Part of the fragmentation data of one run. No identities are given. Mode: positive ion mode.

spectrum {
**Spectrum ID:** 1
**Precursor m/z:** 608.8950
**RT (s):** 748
499.878|12
498.914|15
472.905|21
446.894|12
430.908|13
408.958|15
405.917|17
404.915|20
378.901|16
364.939|14
362.939|41
337.932|15
336.929|100
283.258|14
270.977|13
266.961|17
265.964|46
228.963|18
226.950|49
200.954|22
158.964|13
129.989|16
}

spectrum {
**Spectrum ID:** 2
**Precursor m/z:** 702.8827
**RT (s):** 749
566.901|6
560.836|2
498.914|6
433.325|2
431.927|2
430.916|18
363.931|4
362.929|35
354.889|2
294.942|15
255.124|2
244.953|2
228.021|2
227.951|4
226.952|100
172.920|2
158.966|14
139.081|3
}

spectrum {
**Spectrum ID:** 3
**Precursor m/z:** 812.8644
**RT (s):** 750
787.823|18
702.882|16
608.880|21
544.930|16
540.909|16
498.894|16
489.090|16
472.906|26
471.958|16
469.926|26
446.886|16
430.918|56
401.926|24
362.925|55
360.316|18
294.939|23
242.925|19
228.971|17
226.952|100
200.949|21
158.964|34
150.124|31
}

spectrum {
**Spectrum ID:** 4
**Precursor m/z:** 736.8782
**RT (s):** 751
703.866|8
702.871|15
670.073|8
636.859|10
634.886|21
593.461|8
566.891|28
556.862|8
498.909|33
467.147|7
453.191|8
448.897|8
432.922|25
432.180|9
431.006|7
430.916|53
401.934|9
362.937|23
325.922|8
294.940|9
226.952|100
158.964|33
}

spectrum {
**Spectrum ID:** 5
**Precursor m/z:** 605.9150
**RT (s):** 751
603.409|22
570.332|13
446.904|17
393.314|10
362.927|11
341.260|11
336.930|16
322.149|13
298.919|15
294.930|10
268.938|13
266.964|14
265.965|32
243.945|15
226.952|100
221.969|11
216.928|13
200.954|79
197.970|14
158.963|15
129.986|15
106.951|11
}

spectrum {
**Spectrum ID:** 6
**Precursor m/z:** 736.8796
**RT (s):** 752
707.279|8
702.812|11
634.836|13
571.824|8
566.937|8
566.848|23
541.814|8
499.878|10
498.864|56
431.890|12
431.861|9
430.880|25
379.891|8
363.907|17
362.897|37
294.919|11
282.148|8
266.947|8
226.934|100
216.906|8
210.026|10
158.950|35
}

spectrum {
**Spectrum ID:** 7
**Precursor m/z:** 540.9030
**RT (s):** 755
403.182|7
379.790|12
366.799|10
362.811|16
336.828|18
334.004|8
294.853|12
265.868|12
258.193|11
242.853|12
227.884|12
226.876|43
217.049|11
202.930|14
200.887|100
197.912|11
158.913|10
150.087|14
136.988|7
134.960|11
133.974|11
129.942|17
}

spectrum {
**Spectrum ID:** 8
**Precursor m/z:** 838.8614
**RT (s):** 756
702.658|9
635.691|4
634.692|7
567.731|4
566.728|13
499.763|5
498.762|31
431.797|14
430.791|100
430.363|4
363.822|8
362.883|6
362.824|73
296.846|3
294.851|9
227.894|6
226.887|62
225.867|3
172.156|3
158.917|6
90.949|3
89.939|3
}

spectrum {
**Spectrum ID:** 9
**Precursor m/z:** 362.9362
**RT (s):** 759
361.101|10
303.121|14
302.224|8
259.071|12
240.005|9
233.009|10
232.014|9
231.993|6
230.008|12
226.899|31
159.934|8
158.929|100
90.957|47
}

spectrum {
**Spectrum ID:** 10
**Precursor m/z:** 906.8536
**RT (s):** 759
838.700|8
838.645|13
771.693|9
770.682|8
702.721|12
635.744|8
634.745|19
570.945|8
568.767|7
566.771|41
499.800|15
498.799|44
432.833|6
431.826|15
430.827|100
363.854|6
362.849|67
294.872|14
227.900|9
226.947|7
226.905|75
158.930|29
}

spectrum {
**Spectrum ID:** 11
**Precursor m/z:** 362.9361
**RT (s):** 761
347.963|6
310.091|5
243.039|5
242.007|7
241.019|6
232.011|7
231.015|6
230.027|15
228.096|5
226.917|14
218.018|8
216.010|7
176.937|5
159.008|2
158.936|100
128.119|8
90.961|10
}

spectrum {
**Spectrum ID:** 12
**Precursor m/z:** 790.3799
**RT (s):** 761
787.600|17
702.730|20
634.751|22
583.804|20
566.804|21
537.828|16
517.808|17
515.788|26
514.783|34
498.826|29
447.831|24
446.802|24
430.838|43
409.026|19
379.847|16
362.932|16
362.859|65
265.916|33
227.913|19
226.915|100
190.030|18
158.942|31
}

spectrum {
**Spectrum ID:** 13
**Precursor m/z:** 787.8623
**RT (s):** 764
702.801|18
647.822|17
604.005|16
566.822|17
540.834|15
461.002|18
447.857|33
431.891|16
423.880|18
397.166|16
379.875|17
367.023|17
362.893|49
338.085|19
336.888|32
310.889|27
265.935|18
243.914|28
242.918|21
226.932|100
158.949|33
70.924|21
}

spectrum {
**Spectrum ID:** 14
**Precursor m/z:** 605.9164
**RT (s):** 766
604.385|11
603.265|13
517.251|11
506.271|17
487.036|12
438.342|12
409.257|12
382.272|12
321.870|14
307.251|13
305.127|11
301.205|13
287.929|12
274.157|18
266.954|18
265.945|62
226.937|76
200.941|100
158.956|57
132.984|12
130.979|15
129.980|30
}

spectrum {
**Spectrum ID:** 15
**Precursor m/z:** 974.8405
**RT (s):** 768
959.658|9
835.363|9
771.876|18
770.865|12
702.859|34
635.469|9
634.884|41
568.903|10
567.926|9
566.897|73
499.940|9
498.908|50
498.819|10
430.919|100
363.933|13
362.928|48
294.948|15
242.925|9
227.955|13
226.954|80
158.968|17
90.976|16
}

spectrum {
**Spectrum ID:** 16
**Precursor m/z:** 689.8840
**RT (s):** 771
687.514|18
634.909|20
608.971|16
566.916|35
540.911|26
537.962|30
498.935|23
474.964|16
472.936|24
469.955|16
430.933|46
411.112|17
362.948|29
352.924|19
336.943|23
294.964|18
265.972|16
228.958|16
226.964|100
216.933|16
200.962|27
158.972|19
}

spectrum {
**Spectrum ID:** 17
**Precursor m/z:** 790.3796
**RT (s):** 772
721.412|18
719.900|18
634.927|23
608.935|17
584.932|18
530.523|17
515.937|19
498.945|27
472.950|16
447.936|23
430.958|24
427.167|17
421.269|16
394.324|15
379.962|19
362.960|36
336.958|17
270.999|15
266.003|18
226.971|100
200.974|21
87.941|16
}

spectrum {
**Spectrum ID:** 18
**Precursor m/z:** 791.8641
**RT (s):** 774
789.711|14
773.962|13
732.662|12
703.104|12
568.950|12
566.961|19
566.930|12
537.984|12
515.940|11
498.964|33
448.913|11
445.356|12
430.958|30
404.348|11
362.965|32
265.989|21
230.946|11
227.007|11
226.976|100
200.973|12
158.978|30
124.096|15
}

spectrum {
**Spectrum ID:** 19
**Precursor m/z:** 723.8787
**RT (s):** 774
721.579|17
685.519|28
613.213|17
609.975|17
608.967|39
566.950|16
498.948|26
472.961|27
469.969|21
449.945|17
430.963|24
401.971|16
364.951|17
362.968|41
359.101|19
299.193|18
242.960|20
227.022|17
226.975|100
200.967|17
158.980|16
135.016|19
}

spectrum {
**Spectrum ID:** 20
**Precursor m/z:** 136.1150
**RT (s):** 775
134.119|11
127.041|3
122.108|14
121.144|5
121.128|13
121.103|100
120.096|38
119.090|5
118.082|7
107.084|6
106.078|6
105.074|6
103.069|5
96.096|5
94.085|5
93.069|7
92.067|5
91.062|7
}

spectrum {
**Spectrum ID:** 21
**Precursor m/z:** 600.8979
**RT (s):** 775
599.295|6
567.968|7
566.972|16
565.405|8
499.981|7
498.963|21
442.172|6
433.999|6
431.966|13
430.973|61
364.982|12
363.989|9
362.977|72
352.958|6
312.053|8
294.981|20
277.221|6
227.986|9
226.982|100
200.045|7
158.986|35
154.090|7
}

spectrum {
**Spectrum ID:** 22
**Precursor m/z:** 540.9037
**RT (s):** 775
475.355|14
425.389|14
402.883|12
354.234|17
347.015|13
337.110|14
312.064|13
266.008|13
243.972|14
242.974|13
242.946|16
227.082|13
226.981|100
200.978|43
158.985|27
139.054|21
135.017|22
133.003|12
131.004|12
130.005|44
107.979|16
90.986|16
}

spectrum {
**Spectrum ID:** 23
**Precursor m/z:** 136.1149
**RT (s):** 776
134.117|19
130.093|4
123.085|4
122.110|24
121.107|100
120.969|3
120.100|32
119.091|6
111.069|7
108.094|7
107.086|8
106.081|19
104.068|8
103.069|5
96.096|7
94.078|9
93.081|8
}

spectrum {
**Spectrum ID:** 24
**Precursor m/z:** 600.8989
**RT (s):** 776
597.412|6
566.984|7
564.033|6
503.045|6
498.982|10
432.005|6
430.984|63
409.334|6
394.950|5
364.989|12
363.063|7
362.986|40
336.990|11
329.148|5
319.282|7
295.204|6
294.985|19
271.026|8
263.161|5
227.991|13
226.989|100
158.990|30
}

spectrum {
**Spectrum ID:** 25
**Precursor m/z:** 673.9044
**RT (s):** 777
670.828|15
494.121|17
474.954|21
430.976|48
405.025|15
404.968|16
402.004|20
336.981|27
305.197|17
294.987|25
268.996|17
266.059|15
266.001|75
242.955|17
235.160|17
232.937|19
226.990|72
222.008|17
216.953|16
200.985|100
158.991|19
130.009|20
}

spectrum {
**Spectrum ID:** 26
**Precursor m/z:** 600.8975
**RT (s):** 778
567.003|11
557.680|7
500.015|6
499.009|19
433.007|10
432.006|7
430.996|71
428.998|6
394.968|6
366.982|6
365.002|9
364.005|8
362.998|37
354.252|7
294.999|24
239.129|6
228.993|14
227.030|6
226.996|100
158.996|25
123.069|8
106.969|6
}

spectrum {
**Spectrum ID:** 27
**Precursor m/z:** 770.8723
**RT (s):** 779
635.031|7
569.049|2
567.024|9
501.027|3
499.024|10
433.021|2
432.023|11
431.017|39
415.083|2
365.020|3
364.017|3
363.015|78
296.016|4
295.010|24
285.145|2
277.271|2
229.010|2
228.006|5
227.007|100
159.004|9
91.009|3
}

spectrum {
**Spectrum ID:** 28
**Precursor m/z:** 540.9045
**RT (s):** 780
503.324|13
389.295|13
379.008|21
375.347|11
365.266|17
308.028|20
271.046|13
266.033|34
252.220|11
243.999|15
240.021|9
227.005|32
223.146|11
222.022|14
200.999|100
198.021|14
197.121|13
159.013|17
158.997|13
135.087|16
135.033|13
130.017|57
}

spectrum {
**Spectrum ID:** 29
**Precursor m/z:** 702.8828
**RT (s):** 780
499.041|2
431.039|21
364.038|4
363.032|30
295.024|12
228.024|3
227.017|100
159.009|8
}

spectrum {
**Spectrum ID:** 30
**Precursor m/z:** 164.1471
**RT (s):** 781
149.170|13
148.155|27
147.144|32
146.140|21
137.153|19
136.146|17
135.144|100
134.134|88
133.122|18
121.121|15
120.113|49
118.093|13
107.113|16
106.097|15
93.097|14
91.079|15
}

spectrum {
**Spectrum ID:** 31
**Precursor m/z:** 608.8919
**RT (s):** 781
606.545|7
549.508|9
448.053|7
431.022|7
405.046|8
367.024|7
337.029|14
312.014|8
309.260|8
295.025|9
283.219|7
269.012|8
267.046|8
266.040|9
244.012|14
242.991|15
227.018|24
201.040|13
201.010|100
198.035|9
173.045|7
135.043|13
}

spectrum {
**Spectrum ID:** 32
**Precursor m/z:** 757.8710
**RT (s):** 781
745.054|18
693.022|18
635.071|30
609.059|16
573.939|17
557.031|34
499.041|61
489.016|22
487.105|18
447.009|17
431.040|27
420.998|29
420.024|20
403.053|18
368.994|18
363.055|35
363.029|53
295.025|17
291.210|19
229.014|24
227.060|19
227.017|100
}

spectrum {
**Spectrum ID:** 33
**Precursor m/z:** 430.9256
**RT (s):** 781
414.335|3
387.367|4
373.434|2
295.116|2
295.047|3
238.191|3
229.784|3
228.031|3
227.029|43
164.203|3
160.025|4
159.017|100
107.015|5
91.005|15
}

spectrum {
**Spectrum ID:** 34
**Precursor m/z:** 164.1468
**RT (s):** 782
150.183|6
149.169|17
148.163|15
146.147|12
136.153|14
135.945|5
135.148|100
134.141|45
121.133|11
120.119|27
107.109|8
106.102|11
95.103|9
}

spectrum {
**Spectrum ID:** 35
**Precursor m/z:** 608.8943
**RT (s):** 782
607.059|13
538.485|13
473.067|12
366.256|12
363.082|15
363.050|15
337.043|20
309.134|12
295.036|15
272.091|12
272.055|12
269.049|13
266.054|27
247.177|12
244.024|21
243.004|20
227.030|30
201.020|100
199.039|15
175.017|12
172.174|12
135.048|11
}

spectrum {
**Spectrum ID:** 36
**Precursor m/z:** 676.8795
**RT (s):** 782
635.106|15
541.065|16
499.062|23
475.086|17
473.065|64
470.095|25
409.101|18
405.051|76
404.068|18
402.069|40
396.814|19
363.041|23
337.040|79
334.055|15
321.266|16
312.053|16
271.069|18
227.026|100
201.017|15
177.035|16
159.018|32
114.105|18
}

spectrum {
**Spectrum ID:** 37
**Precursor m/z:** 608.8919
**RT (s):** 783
605.710|13
473.082|21
448.078|15
417.399|15
405.070|67
379.045|23
373.374|14
363.071|15
337.059|92
334.072|13
311.047|14
295.052|14
293.286|18
271.064|13
269.041|13
266.065|34
244.030|18
233.878|14
227.038|100
201.030|89
175.006|16
159.027|27
}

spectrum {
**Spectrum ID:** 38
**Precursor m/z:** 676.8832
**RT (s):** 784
637.711|15
584.090|15
567.107|28
473.093|31
470.107|21
433.079|16
431.077|35
410.450|17
405.067|86
402.087|19
393.444|16
363.069|23
337.055|100
305.304|16
295.054|18
266.063|19
243.013|30
227.039|45
201.031|32
175.110|19
174.999|19
159.026|34
}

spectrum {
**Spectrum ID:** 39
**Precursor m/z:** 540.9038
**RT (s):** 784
511.335|12
472.496|9
467.038|10
407.387|12
349.360|9
295.260|12
295.051|9
293.034|12
291.332|9
271.076|10
269.062|9
269.039|11
266.074|13
243.022|13
228.039|11
227.040|32
222.052|9
201.030|100
198.047|22
175.012|11
159.026|12
133.038|15
}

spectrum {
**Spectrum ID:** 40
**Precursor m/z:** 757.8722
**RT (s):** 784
742.166|24
704.136|19
703.138|35
693.095|17
633.235|16
622.258|17
609.130|21
567.111|17
557.078|24
541.099|18
489.056|30
473.085|21
431.085|44
421.047|32
405.071|21
401.354|18
353.022|15
266.073|19
227.041|100
201.031|35
160.026|16
159.025|60
}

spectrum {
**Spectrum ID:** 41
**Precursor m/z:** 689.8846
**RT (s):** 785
677.168|21
635.132|18
625.089|13
609.135|19
541.128|26
499.116|23
489.085|19
473.103|15
470.130|17
431.099|20
405.127|16
363.081|18
353.054|27
301.217|15
295.071|21
271.100|14
228.047|20
227.049|100
217.019|15
201.033|18
160.031|13
159.032|32
}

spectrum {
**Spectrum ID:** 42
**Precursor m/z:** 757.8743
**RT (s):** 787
747.250|13
745.181|16
675.194|12
635.174|19
609.168|25
567.156|28
557.334|11
499.164|11
473.120|20
470.155|12
432.130|13
431.191|11
431.121|61
405.113|23
377.374|11
363.096|27
337.092|16
295.083|14
243.045|12
227.059|100
198.077|16
159.036|18
}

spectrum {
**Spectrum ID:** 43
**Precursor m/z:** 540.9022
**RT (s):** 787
475.561|10
443.447|14
411.360|11
382.048|9
363.384|10
363.096|7
361.288|10
337.091|23
316.338|8
302.310|10
278.278|8
266.088|11
230.173|8
230.067|7
227.059|48
210.221|10
201.050|100
184.168|9
175.018|9
159.039|27
107.004|10
91.017|10
}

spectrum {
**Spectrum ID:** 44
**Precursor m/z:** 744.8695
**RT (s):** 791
703.161|17
609.128|20
583.115|16
567.126|17
543.111|14
541.116|36
516.114|14
515.094|14
475.147|14
473.102|37
432.101|13
431.142|14
431.091|36
405.084|14
381.455|12
363.083|42
337.070|49
295.066|18
245.027|12
227.046|100
159.029|22
106.991|20
}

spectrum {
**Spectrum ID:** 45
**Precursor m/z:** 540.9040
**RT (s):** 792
475.376|5
378.986|6
361.183|5
310.975|6
306.941|7
294.912|8
266.968|6
254.055|6
242.954|6
238.213|5
227.019|6
226.982|41
226.941|5
202.986|6
201.985|11
200.979|100
198.012|6
158.983|24
135.021|6
133.003|8
130.006|13
106.966|9
}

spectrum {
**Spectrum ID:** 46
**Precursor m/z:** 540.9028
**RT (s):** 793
378.932|5
362.945|5
336.948|8
308.903|6
298.931|5
288.954|5
272.197|5
264.947|5
242.991|6
242.934|7
227.966|11
226.963|36
201.965|11
201.011|6
200.963|100
174.943|8
158.971|19
135.001|7
132.992|6
108.955|7
106.955|20
90.976|5
}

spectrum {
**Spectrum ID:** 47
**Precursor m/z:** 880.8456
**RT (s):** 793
738.876|18
650.927|18
635.927|17
608.902|22
606.964|16
582.993|17
540.916|49
530.886|18
513.896|18
473.919|17
472.927|86
446.913|28
430.933|51
405.941|17
404.930|26
362.947|36
336.941|64
243.947|18
227.968|25
226.964|100
174.945|18
158.978|16
}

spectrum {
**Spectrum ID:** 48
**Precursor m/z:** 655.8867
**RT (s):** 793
652.343|18
608.911|25
594.845|13
566.927|14
544.932|14
540.926|14
472.932|17
448.886|14
437.898|15
434.876|14
430.946|45
421.671|14
404.939|20
384.929|14
362.951|25
336.946|28
294.955|21
265.972|28
242.941|24
226.963|100
158.973|70
107.970|13
}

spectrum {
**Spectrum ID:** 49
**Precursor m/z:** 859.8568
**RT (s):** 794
781.832|17
719.865|16
702.879|21
587.032|17
584.883|16
540.925|23
534.897|16
498.927|20
472.928|20
466.329|16
448.938|16
430.935|55
424.927|16
362.945|28
294.953|25
276.897|15
242.935|22
227.960|19
226.964|100
200.955|18
176.950|15
158.970|16
}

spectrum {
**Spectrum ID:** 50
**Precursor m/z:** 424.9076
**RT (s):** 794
423.342|9
422.307|15
378.187|8
357.210|11
313.265|7
305.104|11
293.125|13
289.978|11
288.973|19
231.139|14
226.993|11
221.974|15
220.973|100
210.798|13
203.945|15
183.073|15
158.995|14
152.972|9
90.989|18
}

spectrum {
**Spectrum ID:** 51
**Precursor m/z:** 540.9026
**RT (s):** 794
465.392|11
464.920|10
436.956|13
382.940|11
378.970|17
362.993|15
338.994|15
335.985|11
326.162|11
306.953|11
292.956|10
272.992|13
268.969|10
242.966|11
240.964|12
238.985|12
238.945|12
226.988|25
220.971|11
200.987|100
200.892|10
158.995|14
}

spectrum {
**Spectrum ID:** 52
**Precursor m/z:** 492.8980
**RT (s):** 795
491.384|5
350.962|7
347.841|6
336.922|6
335.254|5
312.959|5
288.973|47
282.941|6
272.996|6
239.998|7
229.900|7
226.990|14
223.193|5
222.978|12
221.966|5
220.972|100
200.988|5
161.153|5
158.994|12
125.024|6
106.983|5
90.991|5
}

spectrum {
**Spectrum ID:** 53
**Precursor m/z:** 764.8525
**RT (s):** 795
548.945|8
534.970|8
492.978|10
486.947|8
430.988|10
425.965|13
424.974|33
418.969|9
404.991|9
379.989|8
378.962|8
365.001|8
362.987|14
356.967|25
352.960|9
292.960|8
289.975|14
288.973|100
272.996|8
243.983|9
226.991|35
158.991|21
}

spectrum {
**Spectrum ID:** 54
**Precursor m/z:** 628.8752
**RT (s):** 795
544.928|4
486.977|9
454.970|3
424.965|9
420.672|3
418.945|3
417.934|3
408.981|3
363.000|3
356.972|7
297.242|4
290.971|7
289.979|6
289.967|4
288.971|100
263.969|3
262.961|3
226.989|20
220.971|20
218.961|4
158.992|15
157.128|3
}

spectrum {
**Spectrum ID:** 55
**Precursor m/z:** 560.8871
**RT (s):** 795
462.918|5
445.909|5
418.958|5
375.240|5
359.961|5
350.953|11
304.961|5
290.036|5
289.979|8
288.971|100
288.806|5
278.941|6
238.991|6
232.965|5
227.998|5
226.990|14
224.966|5
222.973|8
221.974|9
220.973|58
210.960|5
158.991|20
}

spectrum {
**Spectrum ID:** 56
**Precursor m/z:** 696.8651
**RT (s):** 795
690.999|5
486.959|8
430.990|6
426.946|5
424.973|23
419.957|4
418.976|4
418.941|5
414.977|6
398.958|7
362.993|5
356.973|20
331.971|4
310.986|5
307.996|5
290.962|4
289.982|5
288.973|100
226.989|31
220.971|7
200.981|4
158.993|5
}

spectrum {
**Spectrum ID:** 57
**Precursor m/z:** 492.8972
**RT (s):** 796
407.895|10
357.185|10
350.931|19
332.906|9
289.952|10
288.954|88
288.915|11
286.942|8
282.944|11
278.961|11
264.898|9
244.974|13
238.966|12
230.953|10
226.974|13
221.968|12
220.959|100
194.950|9
160.079|9
158.980|28
107.981|10
90.989|15
}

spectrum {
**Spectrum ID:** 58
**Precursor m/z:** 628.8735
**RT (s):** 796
494.856|8
486.905|10
453.781|9
432.904|8
424.936|8
418.922|10
362.969|9
354.913|10
330.970|12
322.912|11
292.941|9
289.964|13
288.954|100
286.093|10
242.954|9
230.944|8
226.974|14
224.968|12
223.114|10
220.959|43
200.972|10
158.981|21
}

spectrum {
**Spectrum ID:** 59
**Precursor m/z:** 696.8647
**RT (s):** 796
624.873|10
610.887|14
578.056|11
564.877|13
496.885|11
488.936|15
486.913|16
471.962|10
428.897|10
425.932|10
424.944|14
422.919|10
418.923|12
362.971|10
356.951|20
306.916|12
290.967|10
288.955|100
226.975|26
220.959|22
218.942|12
158.982|12
}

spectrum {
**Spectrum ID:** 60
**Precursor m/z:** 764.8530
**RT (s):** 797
752.864|14
720.898|14
684.866|13
616.868|13
584.915|13
580.945|12
560.925|14
492.937|22
488.927|12
480.907|19
454.897|13
443.927|12
430.993|15
424.943|67
356.951|12
356.377|15
290.955|22
288.956|100
272.914|12
227.985|16
226.977|30
158.980|17
}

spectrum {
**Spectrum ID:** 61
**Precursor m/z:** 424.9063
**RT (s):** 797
378.201|21
360.350|17
351.851|17
306.888|17
292.001|16
288.916|24
282.908|17
254.883|16
238.069|16
222.952|19
221.939|20
220.931|100
214.917|24
206.924|37
206.008|15
204.956|16
204.930|16
195.052|19
171.005|17
158.961|24
90.990|15
90.974|15
}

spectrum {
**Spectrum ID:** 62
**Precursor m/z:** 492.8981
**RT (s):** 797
491.349|17
456.159|15
454.851|15
435.818|17
389.831|16
354.876|17
350.889|16
332.928|17
310.900|16
298.918|16
289.925|25
288.921|90
245.839|19
232.923|18
226.944|15
225.126|16
224.938|15
221.942|21
220.963|16
220.934|100
200.950|15
158.919|14
}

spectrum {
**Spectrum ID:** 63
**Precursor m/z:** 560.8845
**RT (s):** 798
559.346|16
498.513|17
418.874|16
386.854|14
368.916|17
356.939|14
338.899|16
324.887|14
300.917|16
292.930|15
291.921|25
290.927|14
290.890|19
289.922|48
288.923|100
262.919|15
256.905|15
253.981|16
232.896|15
226.949|14
225.927|18
220.933|97
}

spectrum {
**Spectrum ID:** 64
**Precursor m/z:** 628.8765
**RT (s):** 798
620.785|14
604.793|13
542.807|13
486.866|13
461.044|13
448.823|14
448.266|13
428.854|14
356.890|13
350.884|14
316.897|13
292.896|14
291.865|13
290.940|14
289.899|13
288.922|100
277.132|14
242.924|29
226.954|13
224.921|14
220.935|15
90.974|18
}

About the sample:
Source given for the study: Scleractinia
Mass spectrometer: maXis
Preparation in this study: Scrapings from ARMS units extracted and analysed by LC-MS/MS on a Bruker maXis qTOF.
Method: maXis qTOF LC-MS
Setting: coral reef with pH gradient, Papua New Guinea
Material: ARMS unit scrapings
Data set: Papua New Guinea pH gradient ARMS
MassIVE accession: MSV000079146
